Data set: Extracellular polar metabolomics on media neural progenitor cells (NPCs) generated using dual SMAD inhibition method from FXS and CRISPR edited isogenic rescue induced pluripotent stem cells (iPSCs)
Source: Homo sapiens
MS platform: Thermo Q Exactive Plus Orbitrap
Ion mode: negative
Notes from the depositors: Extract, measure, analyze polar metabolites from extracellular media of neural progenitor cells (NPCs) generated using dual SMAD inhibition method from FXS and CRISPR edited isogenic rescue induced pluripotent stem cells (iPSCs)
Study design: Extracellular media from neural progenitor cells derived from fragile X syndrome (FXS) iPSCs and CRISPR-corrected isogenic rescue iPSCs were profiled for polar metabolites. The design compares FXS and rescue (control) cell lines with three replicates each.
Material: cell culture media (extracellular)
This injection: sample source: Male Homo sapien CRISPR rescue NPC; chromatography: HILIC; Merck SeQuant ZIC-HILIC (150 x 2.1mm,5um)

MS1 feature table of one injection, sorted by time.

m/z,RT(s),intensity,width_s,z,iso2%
138.030,253,2.5e5,36,-,-
201.078,253,2.5e5,42,-,-
152.046,253,2.5e5,13,-,-
162.078,253,2.4e5,16,-,-
89.013,253,2.3e5,39,-,-
166.061,253,2.1e5,36,-,-
174.066,253,2.0e5,37,-,-
148.062,253,2.0e5,17,-,-
191.093,253,2.0e5,43,-,-
147.030,253,1.9e5,32,-,-
211.073,253,1.9e5,43,-,-
178.061,253,1.8e5,37,-,-
177.041,253,1.8e5,79,-,-
176.082,253,1.7e5,16,-,-
176.046,253,1.7e5,33,-,-
97.003,253,1.6e5,9,-,-
158.035,253,1.6e5,60,-,-
142.040,253,1.6e5,53,-,-
185.046,253,1.6e5,93,-,-
137.046,253,1.5e5,13,-,-
94.040,253,1.3e5,7,-,-
104.024,253,1.3e5,7,-,-
172.070,253,1.3e5,55,-,-
154.061,253,1.3e5,13,-,-
122.071,253,1.3e5,34,-,-
212.057,253,1.3e5,30,-,-
218.068,253,1.2e5,24,-,-
201.089,253,1.2e5,16,-,-
187.073,253,1.2e5,17,-,-
190.061,253,1.2e5,13,-,-
123.066,253,1.2e5,13,-,-
170.046,253,1.2e5,27,-,-
117.045,253,1.1e5,37,-,-
178.073,253,1.1e5,19,-,-
108.032,253,1.1e5,45,-,-
217.073,253,1.1e5,72,-,-
187.081,253,1.0e5,9,-,-
158.054,253,1.0e5,32,-,-
172.051,253,1.0e5,14,-,-
197.083,253,1.0e5,33,-,-
220.083,253,1.0e5,13,-,-
155.045,253,1.0e5,11,-,-
215.093,253,9.5e4,45,-,-
206.068,253,9.3e4,9,-,-
144.019,253,9.2e4,16,-,-
189.041,253,9.0e4,40,-,-
231.100,253,8.9e4,9,-,-
141.029,253,8.3e4,6,-,-
123.030,253,8.2e4,10,-,-
227.068,253,8.1e4,42,-,-
207.088,253,8.0e4,23,-,-
189.089,253,7.7e4,22,-,-
187.098,253,7.4e4,30,-,-
216.052,253,7.2e4,20,-,-
157.086,253,6.8e4,13,-,-
181.051,253,6.6e4,10,-,-
153.066,253,6.5e4,29,-,-
231.088,253,6.5e4,14,-,-
214.109,253,6.3e4,10,-,-
226.084,253,6.0e4,4,-,-
115.029,254,1.1e5,26,-,-
160.070,254,9.5e4,30,-,-
119.043,254,9.2e4,9,-,-
146.046,254,9.0e4,7,-,-
149.071,254,8.6e4,23,-,-
154.086,254,7.3e4,86,-,-
175.025,254,6.5e4,19,-,-
103.002,254,6.4e4,10,-,-
277.018,254,6.0e4,10,-,-
441.210,254,2.3e5,13,1,8
463.192,254,2.1e5,17,1,9
394.066,255,4.7e5,19,1,-
472.044,255,3.3e5,19,1,19
148.070,255,6.1e4,6,-,-
550.022,256,5.6e4,20,-,-
112.970,257,8.9e4,13,-,-
431.189,257,8.7e4,20,-,-
126.027,257,7.8e4,79,-,-
215.068,257,7.4e4,22,-,-
260.094,257,1.6e5,21,-,-
220.112,258,8.4e4,14,-,-
222.105,258,8.0e4,16,-,-
131.043,258,7.8e4,16,-,-
220.092,258,7.0e4,11,-,-
224.005,258,6.1e4,9,-,-
221.067,258,5.7e4,14,-,-
132.011,260,1.1e5,14,-,-
90.026,260,7.9e4,60,-,-
164.034,260,7.8e4,17,-,-
157.013,260,6.5e4,26,-,-
400.112,260,5.9e4,36,-,-
249.055,261,3.9e5,19,1,-
439.212,261,1.3e5,14,-,-
103.998,261,1.1e5,145,-,-
131.060,261,6.2e4,6,-,-
106.048,261,6.2e4,10,-,-
89.036,263,2.1e5,30,-,-
281.108,263,9.3e4,65,-,-
239.140,264,2.6e5,170,-,-
124.006,264,1.0e5,10,-,-
218.092,264,9.7e4,13,-,-
221.060,264,7.7e4,17,-,-
187.108,264,6.2e4,17,-,-
461.194,264,6.8e4,14,1,-
106.980,265,4.8e5,156,-,-
146.081,265,2.1e5,26,-,-
100.998,265,6.9e4,7,-,-
154.050,265,6.8e4,7,-,-
281.099,265,6.3e4,10,-,-
108.995,265,5.9e4,11,-,-
392.069,266,6.0e5,17,-,-
437.214,266,2.6e5,11,1,-
470.046,267,2.2e5,22,1,-
195.905,267,1.0e5,57,-,-
141.029,267,6.8e4,11,-,-
111.044,267,6.7e4,20,-,-
318.029,267,5.9e4,11,-,-
393.070,268,1.0e5,13,-,-
219.088,268,8.7e4,17,-,-
143.070,268,7.4e4,24,-,-
452.036,268,7.0e4,24,1,-
215.057,268,6.8e4,14,-,-
84.044,268,6.2e4,6,-,-
78.958,268,6.2e4,10,-,-
94.040,268,6.0e4,10,-,-
220.107,270,1.1e5,8,-,-
240.085,270,7.8e4,19,-,-
322.077,270,7.5e4,20,-,-
220.084,270,6.6e4,6,-,-
254.016,270,6.0e4,13,-,-
236.093,271,9.2e4,22,-,-
92.032,271,6.3e4,7,-,-
243.081,273,2.2e5,18,-,-
139.039,273,6.6e4,29,-,-
334.897,274,2.0e5,10,-,-
144.102,274,1.2e5,11,-,-
96.044,274,9.3e4,34,-,-
139.974,274,8.3e4,20,-,-
179.034,274,8.0e4,24,-,-
170.081,274,6.8e4,13,-,-
138.055,274,6.4e4,6,-,-
162.959,274,5.9e4,9,-,-
256.919,276,1.6e5,9,-,-
336.894,276,7.9e4,7,-,-
146.045,276,6.3e4,11,-,-
134.972,277,6.6e4,17,-,-
137.046,277,6.4e4,7,-,-
251.079,278,6.7e4,16,-,-
166.017,280,2.0e5,46,-,-
157.086,280,6.5e4,24,-,-
190.036,281,1.8e5,24,-,-
146.054,283,2.8e5,30,-,-
115.014,283,2.6e5,6,-,-
188.093,283,1.4e5,30,-,-
121.059,283,1.1e5,10,-,-
119.043,283,1.1e5,13,-,-
165.040,283,1.0e5,9,-,-
181.050,283,1.0e5,23,-,-
149.054,283,8.7e4,11,-,-
92.032,283,8.7e4,11,-,-
187.073,283,8.6e4,11,-,-
163.051,283,8.1e4,10,-,-
217.084,283,7.1e4,7,-,-
235.076,284,1.5e5,23,1,-
167.045,284,5.7e4,9,-,-
343.073,286,1.0e5,17,-,-
180.066,287,2.5e5,20,-,-
238.128,287,1.6e5,38,-,-
130.050,287,1.1e5,102,-,-
123.066,287,9.2e4,11,-,-
170.046,287,9.1e4,16,-,-
153.066,287,7.3e4,6,-,-
229.072,287,7.2e4,50,-,-
327.128,287,5.7e4,17,-,-
279.039,287,2.5e5,14,-,-
243.062,288,5.8e5,15,1,-
408.142,288,4.2e5,11,1,3
99.044,288,9.6e4,79,-,-
72.008,288,9.2e4,16,-,-
84.019,288,9.1e4,6,-,-
192.077,288,9.0e4,6,-,-
197.057,288,6.8e4,6,-,-
137.054,288,6.8e4,7,-,-
139.014,288,6.6e4,9,-,-
84.044,288,6.1e4,7,-,-
192.066,290,1.9e5,17,-,-
165.067,290,1.2e5,26,-,-
155.045,290,1.0e5,46,-,-
220.083,290,9.7e4,3,-,-
281.036,290,9.4e4,13,-,-
144.019,290,8.5e4,13,-,-
206.082,290,8.4e4,10,-,-
143.070,290,8.1e4,16,-,-
160.070,290,7.7e4,6,-,-
288.909,290,7.6e4,37,-,-
149.071,290,7.2e4,6,-,-
245.078,290,6.8e4,13,-,-
201.041,290,6.5e4,10,-,-
351.133,290,5.7e5,20,-,-
375.160,290,7.5e4,23,1,-
326.125,291,3.0e5,21,-,-
139.006,291,2.3e5,82,-,-
306.058,291,1.1e5,11,-,-
282.135,291,7.2e4,16,-,-
166.078,293,1.2e5,13,-,-
352.136,293,1.1e5,20,-,-
398.004,293,1.0e5,21,-,-
138.055,293,8.4e4,16,-,-
260.071,293,8.0e4,37,-,-
164.138,293,6.1e4,9,-,-
360.019,293,6.0e4,23,1,-
294.135,293,6.0e4,27,-,-
183.067,294,3.6e5,29,-,-
203.093,294,2.4e5,26,-,-
205.072,294,2.1e5,34,-,-
155.035,294,1.8e5,31,-,-
204.064,294,1.8e5,19,-,-
98.035,294,1.6e5,24,-,-
182.046,294,1.6e5,23,-,-
180.077,294,1.4e5,16,-,-
172.070,294,1.3e5,27,-,-
217.073,294,1.3e5,23,-,-
147.055,294,1.1e5,23,-,-
215.093,294,1.1e5,31,-,-
190.061,294,1.1e5,27,-,-
197.082,294,1.1e5,46,-,-
189.041,294,1.1e5,29,-,-
136.039,294,1.1e5,27,-,-
119.043,294,1.0e5,11,-,-
158.054,294,1.0e5,10,-,-
215.056,294,1.0e5,11,-,-
207.088,294,9.8e4,16,-,-
122.054,294,9.5e4,23,-,-
431.169,294,8.8e4,19,1,-
146.046,294,8.5e4,19,-,-
215.068,294,8.4e4,13,-,-
224.057,294,7.9e4,4,-,-
244.120,294,7.7e4,19,-,-
259.095,294,7.6e4,7,-,-
188.082,294,7.3e4,6,-,-
296.127,294,6.5e4,14,-,-
416.015,296,1.8e5,18,-,-
267.066,297,4.9e5,21,1,3
343.064,297,6.1e4,36,-,-
243.088,297,5.7e4,26,-,-
133.013,298,6.8e5,57,-,-
115.002,298,3.7e5,166,-,-
202.108,298,2.1e5,21,-,-
105.018,298,9.5e4,83,-,-
137.986,298,6.9e4,13,-,-
150.055,298,6.0e4,10,-,-
292.140,300,4.9e5,17,1,-
286.912,300,1.9e5,32,-,-
140.071,300,1.3e5,50,-,-
94.982,300,1.2e5,13,-,-
141.066,300,1.0e5,19,-,-
127.039,300,9.2e4,96,-,-
78.958,300,8.3e4,46,-,-
103.002,300,7.2e4,13,-,-
160.070,300,5.6e4,6,-,-
233.924,301,2.8e5,25,-,-
174.961,301,1.4e5,17,-,-
100.003,301,1.3e5,24,-,-
123.030,301,8.6e4,6,-,-
137.071,301,8.3e4,29,-,-
204.052,301,7.1e4,11,-,-
91.039,301,6.0e4,7,-,-
312.899,301,5.9e4,21,-,-
170.996,303,5.6e5,128,-,-
208.934,303,3.6e5,59,-,-
251.107,303,3.3e5,17,1,-
155.946,303,3.1e5,20,-,-
370.869,303,1.2e5,26,-,-
136.990,303,1.1e5,16,-,-
170.081,303,9.0e4,23,-,-
322.092,303,7.3e4,12,-,-
310.902,304,4.3e5,19,-,-
210.931,304,1.9e5,30,-,-
121.028,304,1.8e5,30,-,-
234.921,304,1.6e5,30,-,-
293.891,304,1.2e5,17,-,-
311.902,304,9.2e4,19,-,-
174.954,306,4.9e5,23,-,-
194.939,306,2.2e5,19,-,-
162.022,306,9.4e4,9,-,-
168.049,306,8.3e4,26,-,-
164.034,306,6.7e4,17,-,-
117.927,306,5.9e4,9,-,-
292.892,307,6.0e5,17,-,-
288.986,307,3.6e5,10,-,-
156.943,307,2.3e5,21,-,-
89.013,307,1.4e5,9,-,-
203.057,307,1.0e5,7,-,-
294.888,307,9.5e4,17,-,-
271.975,307,8.4e4,9,-,-
336.899,307,8.3e4,37,1,-
241.121,307,5.9e4,4,-,-
335.989,307,5.7e4,6,-,-
89.020,308,5.4e5,9,-,-
89.018,308,2.5e5,10,-,-
158.958,308,1.9e5,10,-,-
406.903,308,1.6e5,54,1,-
253.032,308,1.4e5,21,-,-
287.990,308,1.3e5,7,-,-
192.997,308,1.3e5,10,-,-
157.012,308,9.4e4,16,-,-
226.968,308,8.3e4,4,-,-
348.953,308,6.9e4,10,1,-
167.045,308,6.6e4,7,-,-
411.090,308,6.4e4,87,-,-
485.134,308,6.2e4,155,-,-
270.976,309,6.4e5,10,-,-
186.045,310,5.2e5,11,-,-
221.012,310,4.7e5,9,-,-
269.979,310,1.8e5,9,-,-
79.956,310,1.3e5,41,-,-
134.972,310,8.8e4,9,-,-
154.086,310,7.3e4,6,-,-
150.055,310,6.9e4,7,-,-
139.039,310,6.7e4,16,-,-
221.067,310,6.2e4,4,-,-
138.066,311,3.1e5,14,-,-
115.014,311,1.7e5,9,-,-
97.003,311,1.6e5,9,-,-
98.035,311,1.3e5,13,-,-
137.046,311,1.3e5,6,-,-
188.093,311,1.3e5,7,-,-
154.061,311,1.1e5,10,-,-
178.072,311,9.1e4,9,-,-
206.068,311,8.8e4,9,-,-
137.071,311,8.4e4,13,-,-
220.083,311,7.6e4,4,-,-
154.050,311,7.1e4,14,-,-
253.066,311,7.1e4,10,-,-
226.083,311,6.9e4,11,-,-
138.055,311,6.5e4,6,-,-
304.053,313,4.2e5,8,1,12
147.030,313,1.7e5,14,-,-
94.992,313,1.4e5,41,-,-
115.050,313,1.3e5,13,-,-
144.066,313,1.2e5,19,-,-
139.014,313,8.7e4,6,-,-
155.045,313,8.4e4,9,-,-
149.054,313,8.3e4,10,-,-
165.066,313,8.0e4,13,-,-
146.045,313,7.2e4,11,-,-
207.088,313,6.4e4,7,-,-
283.164,313,1.7e5,7,1,-
120.065,314,3.7e5,13,-,-
123.901,314,2.2e5,18,-,-
121.028,314,1.7e5,17,-,-
89.028,314,1.7e5,10,-,-
89.032,316,2.7e5,7,-,-
89.015,316,2.4e5,6,-,-
391.909,316,1.7e5,8,1,10
215.064,316,1.3e5,6,-,-
314.931,316,1.2e5,7,-,-
99.044,316,1.0e5,19,-,-
326.035,316,7.5e4,9,-,-
315.928,316,6.9e4,9,-,-
235.953,317,6.4e5,11,-,-
89.020,317,5.6e5,9,-,-
130.081,317,2.2e5,7,-,-
137.023,317,1.2e5,87,-,-
79.029,317,9.7e4,6,-,-
203.057,317,9.3e4,7,-,-
153.066,317,9.2e4,6,-,-
217.072,317,7.8e4,6,-,-
218.068,317,7.3e4,6,-,-
236.953,317,7.2e4,6,-,-
96.044,317,7.2e4,6,-,-
295.920,317,6.4e4,9,-,-
215.056,317,5.9e4,10,-,-
94.992,318,1.2e5,10,-,-
213.077,318,6.9e4,7,-,-
390.168,318,6.5e4,6,-,-
117.054,318,5.7e4,7,-,-
567.012,319,9.4e4,4,1,-
489.034,320,5.4e5,4,1,14
96.968,320,1.4e5,66,-,-
131.083,320,1.1e5,13,-,-
157.086,320,8.2e4,9,-,-
114.935,320,7.6e4,6,-,-
90.970,321,1.5e5,37,-,-
127.039,321,7.9e4,11,-,-
338.043,322,1.4e5,6,-,-
549.014,322,7.8e4,6,-,-
419.043,322,7.3e4,6,-,-
404.105,322,6.5e4,9,-,-
322.069,323,4.4e5,9,-,-
87.007,324,6.5e5,137,-,-
80.964,324,6.3e5,6,-,-
96.984,324,1.9e5,64,-,-
89.036,324,1.3e5,6,-,-
225.089,324,3.4e5,4,-,-
228.088,324,2.1e5,5,-,-
229.084,324,1.4e5,4,-,-
116.024,326,4.1e5,10,-,-
196.062,326,3.8e5,4,-,-
169.051,326,2.8e5,4,-,-
